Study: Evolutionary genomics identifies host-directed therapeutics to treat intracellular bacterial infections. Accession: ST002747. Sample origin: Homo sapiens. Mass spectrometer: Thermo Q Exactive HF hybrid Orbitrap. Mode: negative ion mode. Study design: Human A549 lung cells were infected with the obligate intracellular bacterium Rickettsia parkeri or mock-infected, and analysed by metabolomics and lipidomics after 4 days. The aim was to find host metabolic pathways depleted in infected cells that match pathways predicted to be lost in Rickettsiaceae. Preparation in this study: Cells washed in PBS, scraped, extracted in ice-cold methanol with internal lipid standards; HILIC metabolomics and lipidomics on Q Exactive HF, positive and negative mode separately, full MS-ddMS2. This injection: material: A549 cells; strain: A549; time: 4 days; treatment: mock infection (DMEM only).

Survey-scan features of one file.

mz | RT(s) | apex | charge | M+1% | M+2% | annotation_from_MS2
277.9926 | 486 | 1.6e6 | 1 | 9 | - |
130.0509 | 486 | 1.5e6 | 1 | 5 | - | C5H8NO3-
91.0037 | 486 | 1.2e7 | - | - | - |
347.0751 | 486 | 5.0e6 | 1 | 13 | 33 |
215.1037 | 486 | 1.5e6 | 1 | 11 | - |
89.0244 | 486 | 1.4e6 | - | - | - |
244.1302 | 487 | 1.6e6 | 1 | 10 | - | C10H18N3O4-
303.0834 | 490 | 3.2e6 | 1 | 12 | 2 | spaglumic acid, C11H16N2O8 [M-H]-
134.8652 | 492 | 2.2e6 | - | - | - |
132.8678 | 492 | 2.2e6 | - | - | - |
91.0038 | 493 | 1.0e7 | - | - | - |
91.0037 | 494 | 1.3e7 | - | - | - |
118.0509 | 495 | 2.0e7 | 1 | 5 | 1 | C4H8NO3-
170.9910 | 495 | 2.6e6 | 1 | 4 | - |
133.0142 | 496 | 1.4e7 | - | - | - | C4H5O5-
347.0751 | 496 | 1.7e6 | 1 | 14 | 31 |
289.0678 | 496 | 1.6e6 | 1 | 12 | 2 |
110.9853 | 497 | 4.9e6 | - | - | - | CH4O4P-
110.9852 | 499 | 6.1e6 | 1 | 1 | - | CH4O4P-
245.1142 | 499 | 4.6e6 | 1 | 10 | 1 |
91.0037 | 500 | 1.3e7 | - | - | - |
177.0338 | 501 | 2.0e7 | - | - | - |
231.0986 | 501 | 5.1e6 | 1 | 9 | 1 | C9H15N2O5-
143.0461 | 501 | 1.7e6 | 1 | 5 | - |
289.0265 | 501 | 1.7e6 | 1 | 7 | 10 |
203.1037 | 502 | 3.9e6 | 1 | 8 | 1 |
96.9696 | 503 | 3.9e6 | - | - | - |
213.0106 | 503 | 2.4e6 | 1 | 5 | 35 | C5H10N2O3S [M+Cl]-
133.0142 | 503 | 1.6e7 | 1 | 5 | 1 | C4H5O5-
418.1124 | 505 | 4.5e6 | 1 | 15 | 30 | C14H25ClNO11-
428.1410 | 505 | 3.0e6 | 1 | 18 | 3 | Gal.beta.1-4GlcNAc, C14H25NO11 [M+HCOO]-
91.0037 | 509 | 1.2e7 | - | - | - |
172.0888 | 513 | 1.4e7 | 1 | 5 | 4 |
133.0142 | 513 | 7.9e6 | - | - | - | C4H5O5-
150.0927 | 513 | 3.1e6 | - | - | - |
149.0869 | 514 | 4.9e6 | 1 | 11 | 11 |
229.0829 | 515 | 1.8e6 | 1 | 9 | - | C9H13N2O5-
145.0618 | 515 | 2.9e7 | 1 | 6 | 1 |
230.1145 | 515 | 1.5e6 | 1 | 10 | - | C9H16N3O4-
150.0931 | 515 | 8.1e7 | 1 | 6 | 1 |
133.0142 | 515 | 1.6e7 | 1 | 4 | 1 | C4H5O5-
195.0510 | 515 | 5.8e6 | 1 | 7 | 2 | C6H12O7 [M-H]-
301.1938 | 515 | 2.2e6 | 1 | 12 | - |
165.0404 | 515 | 1.7e6 | 1 | 6 | - |
296.1623 | 515 | 1.4e6 | 1 | 10 | - |
248.0701 | 515 | 1.4e6 | 1 | 6 | - |
245.0431 | 516 | 4.3e6 | 1 | 6 | 2 | C6H14O8P-
302.1010 | 517 | 6.9e6 | 1 | 9 | 3 | C9H21NO8P-
320.0623 | 519 | 1.1e8 | 1 | 12 | 2 | C11H14NO10-
302.0518 | 519 | 1.6e7 | 1 | 12 | 2 | C11H12NO9-
641.1325 | 519 | 6.2e6 | 1 | 28 | 7 | C22H29N2O20-
107.0541 | 519 | 4.3e6 | 1 | 3 | - |
240.0513 | 519 | 2.4e6 | 1 | 11 | - |
342.0442 | 519 | 1.6e6 | 1 | 14 | - | C11H13NNaO10-
110.0246 | 519 | 1.4e6 | 1 | 6 | - |
104.0353 | 520 | 5.9e6 | 1 | 3 | - | C3H6NO3-
418.0394 | 520 | 2.7e6 | - | - | - |
490.0606 | 520 | 1.6e7 | 1 | 16 | 4 | C14H21NO16P-
131.0462 | 523 | 4.5e6 | 1 | 4 | - |
138.9848 | 525 | 6.7e6 | 1 | 4 | - | C3HF2O4-
338.9888 | 525 | 5.9e6 | - | - | - | C6H13O12P2-
149.0645 | 526 | 3.7e7 | 1 | 6 | 2 |
168.9907 | 526 | 2.7e7 | 1 | 4 | 1 |
316.0439 | 526 | 8.7e6 | 1 | 9 | 2 | C8H15NO10P-
102.0560 | 526 | 6.7e6 | 1 | 4 | - |
151.0771 | 526 | 2.0e6 | 1 | 5 | - |
319.0627 | 526 | 1.9e6 | - | - | - |
146.0458 | 526 | 1.7e8 | 1 | 6 | 1 | C5H9NO4 [M-H]-
96.9696 | 526 | 2.0e7 | - | - | - |
133.0142 | 526 | 1.4e7 | 1 | 4 | 1 | C4H5O5-
128.0353 | 526 | 6.6e6 | 1 | 4 | - |
244.0227 | 526 | 2.1e6 | 1 | 7 | - | C5H11NO8P-
78.9590 | 526 | 1.8e6 | - | - | - |
148.0583 | 526 | 1.7e6 | - | - | - |
231.9316 | 529 | 8.5e6 | - | - | - |
89.0244 | 529 | 1.4e6 | - | - | - |
365.0490 | 529 | 2.4e6 | 1 | 11 | 3 | C9H18O13P-
91.0037 | 530 | 1.4e7 | - | - | - |
225.0616 | 531 | 2.4e7 | 1 | 8 | 2 | C7H13O8-
195.0510 | 531 | 1.2e7 | 1 | 5 | 1 |
215.0328 | 531 | 6.5e6 | 1 | 7 | 30 |
132.8678 | 531 | 3.3e6 | - | - | - |
179.0560 | 531 | 2.9e6 | 1 | 6 | - |
133.0142 | 533 | 6.6e6 | - | - | - | C4H5O5-
214.0486 | 533 | 5.5e6 | 1 | 6 | - | C5H13NO6P-
134.8652 | 533 | 2.8e6 | - | - | - |
308.0988 | 534 | 5.0e6 | 1 | 12 | - |
217.0829 | 535 | 2.8e6 | 1 | 8 | - |
190.9284 | 535 | 2.5e6 | 1 | 3 | - |
378.0978 | 536 | 4.4e6 | 1 | 14 | 4 |
171.0063 | 541 | 6.1e6 | 1 | 3 | - | C3H8O6P-
346.0558 | 542 | 6.5e6 | 1 | 11 | - |
191.0197 | 542 | 4.5e6 | 1 | 6 | 1 | Citric acid, C6H8O7 [M-H]-
133.0142 | 542 | 8.1e6 | - | - | - | C4H5O5-
476.0748 | 542 | 3.0e6 | 1 | 15 | - |
404.0535 | 542 | 2.1e6 | 1 | 15 | 4 |
478.0905 | 542 | 2.1e6 | 1 | 19 | - |
306.0765 | 543 | 1.1e8 | 1 | 11 | 4 |
613.1607 | 543 | 4.8e6 | 1 | 26 | 10 |
474.0591 | 544 | 6.0e6 | 1 | 17 | 3 |
334.9576 | 546 | 4.1e7 | 1 | 7 | 2 |
166.9750 | 546 | 3.0e7 | 1 | 3 | 1 | C3H4O6P-
488.0449 | 546 | 2.3e6 | 1 | 17 | 4 | C14H19NO16P-
336.9732 | 546 | 2.1e6 | 1 | 6 | - |
323.0286 | 546 | 1.1e7 | 1 | 9 | 2 |
491.0112 | 546 | 4.2e6 | 1 | 12 | 4 |
396.9943 | 546 | 2.1e6 | 1 | 7 | - |
228.0642 | 547 | 2.8e7 | 1 | 6 | - | C6H15NO6P-
168.0430 | 547 | 8.1e6 | - | - | - |
264.9520 | 548 | 3.3e6 | - | - | - |
421.0056 | 548 | 2.8e6 | 1 | 12 | - |
280.0356 | 548 | 2.4e7 | 1 | 5 | 1 |
378.0125 | 548 | 1.2e7 | 1 | 7 | - |
475.9894 | 548 | 1.0e7 | 1 | 7 | - |
229.0117 | 548 | 5.0e6 | - | - | - | C5H10O8P-
326.9887 | 548 | 3.0e6 | - | - | - | C5H13O12P2-
488.8773 | 549 | 1.7e7 | - | - | - |
573.9666 | 549 | 8.5e6 | 1 | 8 | - |
671.9441 | 549 | 4.2e6 | - | - | - |
769.9209 | 549 | 2.4e6 | - | - | - |
194.9464 | 549 | 4.9e8 | 1 | 0 | 2 |
292.9234 | 549 | 1.9e8 | 1 | 1 | 2 |
176.9358 | 549 | 1.5e8 | 1 | 0 | - |
78.9590 | 549 | 7.0e7 | - | - | - |
142.9750 | 549 | 1.6e7 | - | - | - |
73.2313 | 549 | 1.9e6 | - | - | - |
132.9461 | 549 | 1.6e6 | - | - | - |
96.9695 | 550 | 7.5e8 | 1 | 0 | 1 |
390.9004 | 550 | 5.3e7 | 1 | 1 | 4 |
132.0301 | 550 | 1.8e7 | 1 | 4 | - | C4H6NO4-
586.8544 | 550 | 6.7e6 | - | - | - |
158.9252 | 550 | 3.5e6 | - | - | - |
684.8315 | 550 | 2.2e6 | - | - | - |
73.2326 | 550 | 1.5e6 | - | - | - |
124.9644 | 550 | 2.9e6 | - | - | - |
230.0071 | 550 | 1.5e6 | - | - | - |
194.8972 | 551 | 6.6e6 | - | - | - |
194.9382 | 551 | 2.6e6 | - | - | - |
176.8931 | 551 | 2.1e6 | - | - | - |
96.9695 | 552 | 6.0e8 | - | - | - |
178.9401 | 552 | 2.1e6 | - | - | - |
78.9590 | 553 | 6.6e7 | - | - | - |
194.9937 | 553 | 3.2e6 | - | - | - |
124.9644 | 553 | 1.4e6 | - | - | - |
96.9695 | 554 | 5.6e8 | - | - | - |
216.9284 | 554 | 1.4e6 | - | - | - |
96.9696 | 556 | 4.3e8 | - | - | - |
78.9590 | 559 | 3.0e7 | - | - | - |
194.9978 | 560 | 1.5e6 | - | - | - |
96.9696 | 561 | 2.2e8 | - | - | - |
78.9590 | 561 | 2.0e7 | - | - | - |
96.9876 | 563 | 3.6e6 | - | - | - |
154.0621 | 566 | 5.2e6 | 1 | 6 | - |
96.9696 | 567 | 1.1e8 | - | - | - |
91.0037 | 568 | 1.4e7 | - | - | - |
78.9590 | 568 | 9.0e6 | - | - | - |
132.8678 | 568 | 3.2e6 | - | - | - |
89.0244 | 568 | 1.4e6 | - | - | - |
134.8651 | 568 | 2.8e6 | - | - | - |
173.1043 | 569 | 7.9e6 | 1 | 7 | - | C6H13N4O2-
180.1483 | 569 | 4.0e6 | 1 | 7 | - |
572.0803 | 571 | 3.8e6 | 1 | 20 | 5 |
241.0119 | 572 | 4.8e6 | 1 | 6 | 2 | C6H10O8P-
338.9887 | 572 | 2.6e6 | 1 | 8 | 2 |
273.0381 | 574 | 3.9e7 | 1 | 8 | 2 | C7H14O9P-
371.0150 | 574 | 6.9e6 | 1 | 8 | 3 | C7H17O13P2-
547.0838 | 574 | 2.1e6 | 1 | 16 | 5 | C14H29O18P2-
91.0037 | 574 | 1.5e7 | - | - | - |
459.0313 | 574 | 5.8e6 | 1 | 12 | 4 |
231.9316 | 574 | 5.3e6 | - | - | - |
784.1507 | 575 | 1.4e6 | 1 | 32 | 7 |
78.9590 | 575 | 3.8e6 | - | - | - |
362.0508 | 576 | 1.4e6 | 1 | 9 | - |
184.9856 | 577 | 9.3e6 | - | - | - |
282.9625 | 577 | 2.1e6 | - | - | - |
96.9696 | 578 | 3.8e7 | - | - | - |
78.9590 | 578 | 3.4e6 | - | - | - |
258.0384 | 578 | 1.5e6 | - | - | - |
445.0155 | 579 | 2.3e6 | 1 | 11 | 4 |
259.0224 | 579 | 4.5e7 | 1 | 7 | 2 |
356.9995 | 579 | 9.1e6 | 1 | 8 | 3 | C6H15O13P2-
519.0522 | 579 | 6.4e6 | 1 | 14 | 4 |
454.9765 | 579 | 2.3e6 | 1 | 7 | - |
89.0244 | 581 | 1.5e6 | - | - | - |
91.0037 | 581 | 1.3e7 | - | - | - |
342.0878 | 583 | 1.4e6 | - | - | - |
91.0037 | 585 | 1.2e7 | - | - | - |
662.1027 | 585 | 1.1e7 | 1 | 24 | 6 |
760.0796 | 585 | 1.5e6 | 1 | 27 | 8 |
202.1197 | 588 | 1.9e6 | 1 | 7 | - |
399.0463 | 589 | 2.1e6 | 1 | 11 | 3 |
96.9696 | 589 | 2.1e7 | - | - | - |
191.0197 | 589 | 1.4e7 | 1 | 6 | 1 | Citric acid, C6H8O7 [M-H]-
78.9590 | 590 | 1.8e6 | - | - | - |
333.0594 | 590 | 8.9e6 | 1 | 9 | 2 | C9H18O11P-
558.0646 | 591 | 4.0e6 | 1 | 19 | - | C15H22N5O14P2-
221.0601 | 592 | 1.6e6 | 1 | 6 | 4 |
112.9372 | 592 | 4.3e6 | - | - | - |
606.0748 | 594 | 5.3e7 | 1 | 20 | 5 |
67.3426 | 594 | 1.4e6 | - | - | - |
